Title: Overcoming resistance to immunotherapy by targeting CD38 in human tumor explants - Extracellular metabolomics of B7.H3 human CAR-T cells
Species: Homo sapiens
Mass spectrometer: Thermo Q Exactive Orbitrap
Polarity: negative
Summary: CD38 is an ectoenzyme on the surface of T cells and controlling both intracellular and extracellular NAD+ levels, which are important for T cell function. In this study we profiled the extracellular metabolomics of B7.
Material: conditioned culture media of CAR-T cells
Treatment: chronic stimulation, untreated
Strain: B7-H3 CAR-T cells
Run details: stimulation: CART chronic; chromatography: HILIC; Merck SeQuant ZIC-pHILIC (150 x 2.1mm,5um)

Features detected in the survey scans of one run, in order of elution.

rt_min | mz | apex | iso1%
7.19 | 271.046 | 2.6e5 | -
7.19 | 204.051 | 2.5e5 | -
7.21 | 172.025 | 2.8e6 | -
7.21 | 136.040 | 1.7e6 | -
7.21 | 142.998 | 1.4e6 | -
7.21 | 180.033 | 1.4e6 | -
7.21 | 155.001 | 1.3e6 | -
7.21 | 245.030 | 1.1e6 | -
7.21 | 389.083 | 1.1e6 | 23
7.21 | 317.051 | 8.2e5 | -
7.21 | 331.067 | 8.0e5 | -
7.21 | 289.056 | 7.9e5 | -
7.21 | 126.987 | 7.3e5 | -
7.21 | 198.040 | 7.2e5 | -
7.21 | 197.056 | 6.8e5 | -
7.21 | 292.067 | 5.8e5 | -
7.21 | 169.014 | 5.7e5 | -
7.21 | 171.066 | 4.8e5 | -
7.21 | 273.042 | 4.4e5 | -
7.21 | 301.067 | 4.1e5 | -
7.21 | 154.014 | 3.8e5 | -
7.21 | 290.944 | 3.6e5 | -
7.21 | 377.072 | 3.4e5 | -
7.21 | 283.068 | 3.4e5 | -
7.21 | 299.113 | 2.7e5 | -
7.23 | 199.024 | 2.2e6 | -
7.23 | 123.056 | 1.1e6 | -
7.23 | 255.062 | 8.8e5 | -
7.23 | 158.014 | 6.9e5 | -
7.23 | 330.063 | 6.6e5 | -
7.23 | 407.094 | 5.7e5 | -
7.23 | 165.991 | 5.5e5 | -
7.23 | 167.046 | 5.0e5 | -
7.23 | 121.082 | 4.9e5 | -
7.23 | 169.061 | 3.5e5 | -
7.23 | 192.033 | 2.7e5 | -
7.25 | 283.118 | 8.3e5 | -
7.25 | 186.077 | 6.5e5 | -
7.25 | 200.020 | 5.5e5 | -
7.25 | 319.040 | 4.1e5 | -
